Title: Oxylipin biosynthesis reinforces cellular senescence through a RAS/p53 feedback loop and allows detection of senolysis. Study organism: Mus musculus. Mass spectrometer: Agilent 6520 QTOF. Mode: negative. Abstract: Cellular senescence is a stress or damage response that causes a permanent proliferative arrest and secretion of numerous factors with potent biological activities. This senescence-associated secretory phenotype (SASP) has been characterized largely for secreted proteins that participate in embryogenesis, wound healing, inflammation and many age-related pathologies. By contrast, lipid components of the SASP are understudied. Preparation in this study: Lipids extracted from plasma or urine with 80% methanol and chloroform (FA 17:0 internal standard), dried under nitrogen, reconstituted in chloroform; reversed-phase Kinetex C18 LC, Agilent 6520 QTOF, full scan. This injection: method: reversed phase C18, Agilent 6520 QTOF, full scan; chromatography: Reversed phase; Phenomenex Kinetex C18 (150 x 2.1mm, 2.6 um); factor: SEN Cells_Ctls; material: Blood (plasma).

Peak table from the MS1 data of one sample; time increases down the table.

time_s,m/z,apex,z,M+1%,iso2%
1303,792.554,1.0e3,-,-,-
1304,864.566,8.2e2,-,-,-
1304,842.586,7.7e2,-,-,-
1304,939.530,7.6e2,-,-,-
1306,768.863,1.1e3,-,-,-
1307,681.302,1.8e3,-,-,-
1307,792.566,1.7e3,-,-,-
1307,777.549,9.5e2,-,-,-
1309,233.154,8.0e2,-,-,-
1310,1036.994,1.3e3,-,-,-
1310,257.167,1.3e3,-,-,-
1310,672.276,1.3e3,-,-,-
1310,463.013,1.3e3,-,-,-
1310,498.916,9.8e2,-,-,-
1310,465.008,8.6e2,-,-,-
1311,131.070,7.9e2,-,-,-
1312,141.049,1.4e3,-,-,-
1312,381.335,1.2e3,-,-,-
1312,155.071,1.1e3,-,-,-
1312,133.049,8.3e2,-,-,-
1313,698.320,2.3e3,-,-,-
1313,717.521,9.0e2,-,-,-
1313,701.593,8.9e2,-,-,-
1313,768.532,8.5e2,-,-,-
1314,367.285,1.0e3,-,-,-
1314,221.154,9.3e2,-,-,-
1316,841.577,1.2e3,-,-,-
1316,321.174,1.0e3,-,-,-
1316,802.558,1.0e3,1,69,-
1316,355.257,8.2e2,-,-,-
1316,885.516,7.7e2,-,-,-
1317,385.244,8.3e2,-,-,-
1317,709.943,7.8e2,-,-,-
1318,111.081,8.3e2,-,-,-
1319,425.318,1.3e3,-,-,-
1319,792.558,1.3e3,-,-,-
1319,325.244,9.4e2,-,-,-
1319,830.560,9.0e2,-,-,-
1319,824.530,7.6e2,-,-,-
1321,727.585,8.2e2,-,-,-
1322,765.531,1.5e3,-,-,-
1322,819.584,9.6e2,-,-,-
1322,669.396,7.7e2,-,-,-
1323,814.549,1.2e3,-,-,-
1323,657.491,9.6e2,-,-,-
1323,165.091,8.1e2,-,-,-
1325,767.523,1.7e3,-,-,-
1325,268.236,1.7e3,-,-,-
1325,749.290,1.6e3,-,-,-
1325,200.120,1.4e3,-,-,-
1325,297.235,1.1e3,-,-,-
1325,673.268,1.0e3,-,-,-
1325,171.067,8.0e2,-,-,-
1325,415.125,7.9e2,-,-,-
1327,221.155,1.2e3,-,-,-
1328,681.298,1.3e3,-,-,-
1328,651.498,1.3e3,-,-,-
1328,217.002,8.8e2,-,-,-
1328,788.530,8.0e2,-,-,-
1328,903.522,7.9e2,-,-,-
1329,745.613,9.9e2,-,-,-
1329,841.583,7.9e2,-,-,-
1329,534.490,7.9e2,-,-,-
1330,717.524,1.1e3,-,-,-
1330,116.974,9.1e2,-,-,-
1330,768.868,8.8e2,-,-,-
1331,425.311,1.1e3,-,-,-
1332,281.244,1.9e3,-,-,-
1333,133.052,9.1e2,-,-,-
1333,183.067,8.1e2,-,-,-
1333,170.945,7.8e2,-,-,-
1334,429.053,1.4e3,-,-,-
1334,227.198,1.2e3,-,-,-
1334,653.406,1.2e3,-,-,-
1334,399.311,1.1e3,-,-,-
1334,911.098,9.6e2,-,-,-
1334,892.548,9.6e2,-,-,-
1334,356.268,7.7e2,-,-,-
1335,868.603,9.2e2,-,-,-
1336,409.323,1.4e3,-,-,-
1336,223.025,1.3e3,-,-,-
1336,233.154,1.1e3,-,-,-
1337,818.586,1.8e3,-,-,-
1337,257.168,1.8e3,-,-,-
1337,553.376,1.4e3,-,-,-
1337,891.538,1.2e3,-,-,-
1337,293.176,1.2e3,-,-,-
1337,327.224,1.1e3,-,-,-
1337,225.115,8.3e2,-,-,-
1338,171.099,1.3e3,-,-,-
1338,382.335,1.2e3,-,-,-
1338,768.863,1.1e3,-,-,-
1338,184.178,1.0e3,-,-,-
1338,395.311,9.1e2,-,-,-
1338,493.386,8.3e2,-,-,-
1339,153.091,1.7e3,-,-,-
1339,155.069,1.5e3,-,-,-
1339,437.329,9.1e2,-,-,-
1340,427.055,1.2e3,-,-,-
1340,881.543,9.8e2,-,-,-
1340,741.523,8.9e2,-,-,-
1340,231.125,8.8e2,-,-,-
1340,894.618,8.4e2,-,-,-
1341,211.132,1.5e3,-,-,-
1341,123.081,1.3e3,-,-,-
1342,195.138,1.6e3,-,-,-
1342,820.564,1.2e3,-,-,-
1342,728.579,1.0e3,-,-,-
1342,137.060,1.0e3,-,-,-
1342,143.104,9.3e2,-,-,-
1342,147.070,9.2e2,-,-,-
1342,81.035,9.1e2,-,-,-
1342,170.943,8.8e2,-,-,-
1342,135.078,8.4e2,-,-,-
1343,297.238,1.7e3,-,-,-
1343,425.305,1.5e3,-,-,-
1343,525.370,1.3e3,-,-,-
1343,671.422,1.3e3,-,-,-
1343,599.366,1.3e3,-,-,-
1343,823.461,1.3e3,-,-,-
1343,465.008,1.0e3,-,-,-
1343,713.450,1.0e3,-,-,-
1343,167.070,9.7e2,-,-,-
1343,804.545,9.5e2,-,-,-
1343,343.208,9.1e2,-,-,-
1343,856.549,7.7e2,-,-,-
1344,136.991,1.1e3,-,-,-
1344,431.335,1.1e3,-,-,-
1344,101.001,9.3e2,-,-,-
1344,752.544,8.5e2,-,-,-
1344,430.333,8.4e2,-,-,-
1345,167.106,1.3e3,-,-,-
1345,151.075,1.1e3,-,-,-
1345,101.020,1.0e3,-,-,-
1345,121.064,9.1e2,-,-,-
1345,282.254,8.7e2,-,-,-
1346,795.534,1.5e3,-,-,-
1346,463.012,1.4e3,-,-,-
1346,557.374,1.3e3,-,-,-
1346,241.214,1.0e3,-,-,-
1346,498.915,9.7e2,-,-,-
1346,983.024,9.5e2,-,-,-
1346,567.379,9.3e2,-,-,-
1346,788.528,8.5e2,-,-,-
1347,157.050,1.2e3,-,-,-
1347,777.557,1.2e3,-,-,-
1347,714.495,8.4e2,-,-,-
1348,157.085,1.8e3,-,-,-
1348,181.120,1.5e3,-,-,-
1348,183.065,1.1e3,-,-,-
1348,190.944,7.7e2,-,-,-
1348,769.543,7.7e2,-,-,-
1349,794.548,1.8e3,-,-,-
1349,725.511,1.2e3,-,-,-
1349,741.469,1.2e3,-,-,-
1349,812.537,1.1e3,-,-,-
1349,813.527,1.0e3,-,-,-
1349,891.553,9.6e2,-,-,-
1349,467.325,9.3e2,-,-,-
1349,752.538,8.2e2,-,-,-
1349,477.336,7.8e2,-,-,-
1350,111.079,1.5e3,-,-,-
1350,403.280,1.3e3,-,-,-
1350,866.583,8.6e2,-,-,-
1351,153.092,2.4e3,-,-,-
1351,185.082,1.1e3,-,-,-
1351,538.505,9.4e2,-,-,-
1351,165.090,9.1e2,-,-,-
1351,220.146,8.2e2,-,-,-
1351,421.324,7.9e2,-,-,-
1352,723.516,2.3e3,-,-,-
1352,570.516,1.8e3,-,-,-
1352,439.325,1.7e3,-,-,-
1352,249.965,1.3e3,-,-,-
1352,453.302,1.1e3,-,-,-
1352,802.558,1.0e3,-,-,-
1352,788.542,1.0e3,-,-,-
1352,822.552,9.3e2,-,-,-
1352,778.551,8.3e2,-,-,-
1353,169.086,2.3e3,-,-,-
1354,719.539,1.1e3,-,-,-
1355,794.552,2.0e3,-,-,-
1355,401.318,1.7e3,-,-,-
1355,569.373,1.4e3,-,-,-
1355,791.540,1.4e3,-,-,-
1355,669.447,1.2e3,-,-,-
1355,317.248,1.1e3,-,-,-
1355,413.240,9.6e2,-,-,-
1355,816.550,9.0e2,-,-,-
1355,683.459,9.0e2,-,-,-
1355,698.497,8.8e2,-,-,-
1355,397.282,8.6e2,-,-,-
1355,857.569,7.9e2,-,-,-
1355,894.586,7.9e2,-,-,-
1356,293.242,1.2e3,-,-,-
1356,423.330,1.1e3,-,-,-
1356,508.467,1.1e3,-,-,-
1356,565.408,7.6e2,-,-,-
1357,391.214,1.1e3,-,-,-
1357,139.038,1.0e3,-,-,-
